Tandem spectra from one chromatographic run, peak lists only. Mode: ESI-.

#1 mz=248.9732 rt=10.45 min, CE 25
m/z|int
112.9843|1
248.9732|100

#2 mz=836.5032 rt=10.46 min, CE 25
m/z|int
80.9755|3
132.0326|3
253.2173|8
255.2337|5
281.2488|100
283.2645|8
303.2303|4
305.2165|4
305.2484|23
329.2497|7
355.4083|4
436.2871|5
700.5290|73
768.5394|14

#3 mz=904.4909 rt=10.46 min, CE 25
m/z|int
97.9998|9
109.0257|10
112.9844|46
158.9772|12
193.0373|7
222.7757|8
253.2150|11
281.2486|100
305.2493|24
324.9262|9
549.5455|10
587.9171|10
673.6060|10
700.5288|89
768.5255|19
887.1536|10

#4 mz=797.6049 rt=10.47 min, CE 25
m/z|int
96.1202|10
241.2175|35
288.2927|100
737.5798|48

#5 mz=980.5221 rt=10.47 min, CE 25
m/z|int
112.9840|55
329.2502|100
548.6519|18
577.3237|17
577.4002|28
577.4760|29
776.5573|68

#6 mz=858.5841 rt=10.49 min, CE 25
m/z|int
112.9844|100
224.8845|4
359.3849|4
429.2396|4
539.8731|5

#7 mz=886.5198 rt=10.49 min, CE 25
m/z|int
101.8832|7
112.9844|13
303.2333|100
399.1622|8
464.3131|11
554.5386|9
750.5425|50

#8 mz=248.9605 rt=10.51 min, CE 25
m/z|int
112.9844|100

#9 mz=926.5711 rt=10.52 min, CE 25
m/z|int
112.9844|100
274.1845|8
376.0617|8
456.3826|7
577.3383|30

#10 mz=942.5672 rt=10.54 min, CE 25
m/z|int
98.9375|4
112.9844|100
124.9987|4
180.9717|7
266.8907|5
387.4117|4
457.7534|4
894.5770|5

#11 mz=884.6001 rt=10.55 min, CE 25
m/z|int
96.9582|18
96.9678|27
112.9845|100
278.0117|11
491.9266|12
577.3160|22
577.3962|25
577.5994|11
739.8958|14

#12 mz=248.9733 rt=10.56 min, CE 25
m/z|int
112.9844|1
248.9732|100

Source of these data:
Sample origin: Homo sapiens
Acquired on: Thermo Q Exactive Orbitrap
This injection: blank injection
Study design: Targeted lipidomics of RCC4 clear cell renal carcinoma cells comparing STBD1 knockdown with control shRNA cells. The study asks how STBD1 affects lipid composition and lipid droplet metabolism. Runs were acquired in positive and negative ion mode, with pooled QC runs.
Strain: RCC4
Genotype: control shRNA (shNC)
Method: negative ion mode
Extract: methanol-chloroform lipid extraction
Medium: DMEM with 10% fetal bovine serum
Material: renal cancer cells
Project: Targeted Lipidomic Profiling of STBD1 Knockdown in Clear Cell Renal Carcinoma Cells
